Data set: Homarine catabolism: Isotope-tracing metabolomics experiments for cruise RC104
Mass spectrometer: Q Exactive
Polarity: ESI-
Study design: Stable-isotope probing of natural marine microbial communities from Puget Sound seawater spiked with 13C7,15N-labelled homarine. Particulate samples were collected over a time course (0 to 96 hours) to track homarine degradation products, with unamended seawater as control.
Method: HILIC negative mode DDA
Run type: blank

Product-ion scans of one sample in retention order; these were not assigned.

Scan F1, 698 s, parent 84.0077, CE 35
{"mz": [61.0313, 65.9862],
 "rel": [999, 955]}

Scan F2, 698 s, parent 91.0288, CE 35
{"mz": [50.0024, 59.9661, 64.0180, 74.9895, 91.0289],
 "rel": [179, 67, 37, 430, 999]}

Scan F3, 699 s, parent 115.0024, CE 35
{"mz": [71.0126, 71.0489, 73.0395, 74.9926, 115.0022],
 "rel": [999, 62, 34, 139, 83]}

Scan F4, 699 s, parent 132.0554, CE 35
{"mz": [64.0181, 65.0133, 67.0290, 74.9926, 77.0133, 81.0446, 88.9635, 90.9108, 91.0290, 93.0001, 102.9222, 105.0446, 108.0535, 132.0557],
 "rel": [60, 100, 619, 375, 49, 186, 37, 42, 999, 85, 36, 283, 37, 786]}

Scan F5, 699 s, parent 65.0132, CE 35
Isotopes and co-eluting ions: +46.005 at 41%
{"mz": [64.0054, 64.9690, 65.0132],
 "rel": [26, 23, 999]}

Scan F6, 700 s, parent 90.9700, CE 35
{"mz": [50.0023, 59.9660, 74.9895, 84.0094, 90.9701],
 "rel": [23, 10, 92, 7, 999]}

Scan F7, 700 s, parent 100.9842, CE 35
{"mz": [56.9946, 58.0286, 60.9918, 64.0134, 74.9925, 82.9096],
 "rel": [401, 192, 110, 70, 999, 82]}

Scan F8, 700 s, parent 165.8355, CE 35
{"mz": [68.9944, 71.9817, 74.9925, 79.9560, 84.1073, 92.9585, 129.0625, 132.9828, 144.0146, 148.9610],
 "rel": [278, 133, 999, 450, 117, 168, 118, 234, 118, 150]}

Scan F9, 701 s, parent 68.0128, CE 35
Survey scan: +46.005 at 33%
{"mz": [50.0024, 51.7433, 65.7015, 65.9973, 68.0129],
 "rel": [410, 11, 14, 27, 999]}

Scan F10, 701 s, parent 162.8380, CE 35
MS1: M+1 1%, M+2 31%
{"mz": [66.0406, 82.0397, 83.8944, 90.0787, 105.0533, 121.0507],
 "rel": [123, 153, 116, 137, 133, 999]}

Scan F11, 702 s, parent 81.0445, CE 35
{"mz": [64.0181, 65.0133, 81.0446],
 "rel": [60, 175, 999]}

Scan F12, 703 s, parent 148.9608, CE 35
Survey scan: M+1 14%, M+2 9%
{"mz": [74.9925, 75.9932, 90.9322, 90.9700, 148.9608],
 "rel": [570, 13, 12, 12, 999]}

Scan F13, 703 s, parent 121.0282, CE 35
{"mz": [65.9973, 78.8873, 82.0157, 93.0334, 94.0283, 94.0398, 94.9918, 110.0537, 121.0284],
 "rel": [221, 80, 73, 428, 116, 104, 77, 68, 999]}

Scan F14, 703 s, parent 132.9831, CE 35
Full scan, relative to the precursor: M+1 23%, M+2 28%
{"mz": [65.0132, 74.9896, 74.9925, 91.0289, 93.0001, 106.0397, 132.9832],
 "rel": [7, 12, 86, 8, 27, 8, 999]}

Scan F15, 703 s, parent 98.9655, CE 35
{"mz": [60.9919, 82.9528],
 "rel": [999, 919]}

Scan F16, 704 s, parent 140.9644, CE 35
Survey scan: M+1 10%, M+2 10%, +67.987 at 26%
{"mz": [63.9612, 74.9925],
 "rel": [46, 999]}

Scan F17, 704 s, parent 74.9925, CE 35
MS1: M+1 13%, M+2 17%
{"mz": [74.9925],
 "rel": [999]}

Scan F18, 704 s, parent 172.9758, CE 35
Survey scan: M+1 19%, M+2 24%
{"mz": [57.0334, 59.0126, 65.0133, 67.0289, 74.9926, 85.0646, 90.9701, 91.0288, 111.0439, 111.0803, 129.0546, 132.0556, 132.9832, 133.9840, 154.9464, 172.9760],
 "rel": [29, 39, 33, 21, 518, 21, 144, 27, 53, 21, 191, 73, 999, 37, 501, 911]}

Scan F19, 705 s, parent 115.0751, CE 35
{"mz": [52.9146, 71.0126, 71.0491, 72.0200, 73.0395, 74.9925, 97.9300, 115.0752],
 "rel": [32, 999, 106, 33, 87, 316, 37, 660]}

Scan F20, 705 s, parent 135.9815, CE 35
{"mz": [63.9611, 67.0289, 69.0621, 75.9934, 78.9662, 96.0316, 106.0398, 118.0399, 133.9841, 135.9816],
 "rel": [130, 73, 50, 57, 63, 68, 75, 75, 97, 999]}

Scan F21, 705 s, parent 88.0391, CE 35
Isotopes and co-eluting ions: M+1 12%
{"mz": [59.9030, 79.9682, 88.0391],
 "rel": [109, 120, 999]}

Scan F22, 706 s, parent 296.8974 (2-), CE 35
{"mz": [66.3076, 72.2476, 75.2827, 86.3782, 118.8462, 198.9806, 214.9335, 226.8516, 230.9671, 235.9337, 244.4516, 244.9378, 244.9503, 248.9648, 249.4242, 256.9462, 257.4406, 257.9277, 257.9414, 258.4285, 261.9131, 262.4133, 270.4310, 270.9035, 270.9174, 270.9301, 274.1749, 283.8937, 288.9577, 292.9247, 296.8972, 304.5517, 314.9373, 322.9178, 332.9483, 564.1462],
 "rel": [116, 107, 88, 89, 112, 89, 110, 131, 120, 190, 120, 153, 147, 441, 143, 223, 170, 564, 118, 102, 999, 355, 225, 114, 257, 274, 99, 190, 658, 135, 171, 99, 599, 181, 270, 97]}

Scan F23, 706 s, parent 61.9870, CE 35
{"mz": [61.9871, 61.9951],
 "rel": [999, 176]}

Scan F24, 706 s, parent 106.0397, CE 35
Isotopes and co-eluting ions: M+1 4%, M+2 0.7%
{"mz": [59.9952, 64.0180, 65.0133, 79.0290, 102.9225, 103.9192, 106.0398],
 "rel": [26, 110, 137, 7, 7, 6, 999]}

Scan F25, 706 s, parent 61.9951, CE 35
{"mz": [61.9871, 61.9951],
 "rel": [999, 180]}

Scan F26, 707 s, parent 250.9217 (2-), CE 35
{"mz": [50.3907, 55.1046, 63.6038, 66.2780, 66.2806, 66.3859, 69.1299, 69.1736, 80.0500, 95.4057, 122.6867, 123.4024, 153.2986, 176.9760, 190.9742, 192.9721, 202.9473, 215.9372, 216.4380, 224.4541, 224.9308, 224.9423, 224.9535, 225.4429, 225.9443, 232.9519, 237.9039, 237.9202, 237.9319, 238.4328, 250.9226, 268.9518, 276.0882, 276.9425, 294.9531, 400.5986],
 "rel": [126, 114, 112, 106, 116, 114, 115, 129, 113, 111, 115, 125, 109, 121, 132, 117, 291, 368, 190, 217, 227, 999, 197, 346, 148, 218, 353, 226, 795, 320, 155, 240, 127, 739, 176, 141]}

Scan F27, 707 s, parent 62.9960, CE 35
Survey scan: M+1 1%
{"mz": [60.9918, 62.9961],
 "rel": [6, 999]}

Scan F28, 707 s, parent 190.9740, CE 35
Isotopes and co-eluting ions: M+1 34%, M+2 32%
{"mz": [74.9926, 90.9701, 132.9832, 134.9807, 150.9583, 164.9385, 190.9741],
 "rel": [6, 19, 26, 5, 16, 44, 999]}

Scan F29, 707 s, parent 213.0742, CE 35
{"mz": [63.9612, 64.9690, 65.9684, 66.9648, 92.0493, 93.0527, 134.0272, 136.0428, 137.0465, 141.0005, 142.0041, 146.0965, 147.0999, 148.1123, 149.1155, 156.0115, 157.0152, 213.0780],
 "rel": [103, 213, 13, 9, 31, 33, 6, 24, 16, 34, 49, 9, 73, 14, 114, 18, 23, 999]}

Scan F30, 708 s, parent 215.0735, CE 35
{"mz": [64.9688, 65.9570, 66.9648, 71.9578, 74.9926, 79.0453, 92.0493, 93.0527, 93.9754, 132.9832, 136.8926, 138.0386, 139.0418, 142.9964, 143.0052, 143.9997, 144.0079, 147.0997, 148.9608, 149.1154, 149.9617, 151.1221, 158.0071, 159.0107, 169.8849, 171.0190, 172.0031, 174.9402, 186.1059, 188.9536, 192.9508, 192.9717, 215.0735],
 "rel": [5, 118, 210, 5, 26, 6, 32, 38, 5, 37, 6, 22, 18, 35, 6, 53, 45, 80, 192, 138, 8, 5, 12, 22, 5, 16, 9, 47, 5, 11, 30, 13, 999]}

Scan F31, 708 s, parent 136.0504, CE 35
{"mz": [61.9870, 77.9642, 78.9484, 81.0448, 96.0317, 118.0400, 121.0770, 133.9842, 136.0506],
 "rel": [391, 326, 269, 309, 568, 411, 263, 411, 999]}

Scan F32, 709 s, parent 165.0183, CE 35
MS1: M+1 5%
{"mz": [79.9561, 82.0399, 90.9701, 121.0283, 149.0086, 165.0186],
 "rel": [32, 50, 161, 999, 67, 122]}

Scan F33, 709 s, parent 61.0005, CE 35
{"mz": [60.9918],
 "rel": [999]}

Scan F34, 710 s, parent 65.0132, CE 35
{"mz": [55.0259, 65.0132],
 "rel": [7, 999]}

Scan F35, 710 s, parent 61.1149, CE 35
{"mz": [60.9918],
 "rel": [999]}

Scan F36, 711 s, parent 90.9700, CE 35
{"mz": [50.0024, 51.0108, 59.9660, 61.9908, 74.9895, 90.9701],
 "rel": [37, 6, 9, 7, 85, 999]}

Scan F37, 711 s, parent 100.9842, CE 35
{"mz": [56.9946, 58.0286, 60.9919, 74.9926],
 "rel": [417, 205, 120, 999]}

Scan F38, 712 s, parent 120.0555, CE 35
{"mz": [61.9870, 65.0133, 65.9972, 79.0289, 105.0315, 113.8716, 120.0555],
 "rel": [71, 45, 17, 24, 20, 19, 999]}

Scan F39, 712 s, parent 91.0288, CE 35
{"mz": [50.0024, 59.9660, 64.0180, 74.9895, 91.0289],
 "rel": [190, 31, 54, 245, 999]}

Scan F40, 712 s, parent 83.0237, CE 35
{"mz": [55.0696, 65.0133, 66.9581, 83.0238],
 "rel": [8, 17, 24, 999]}
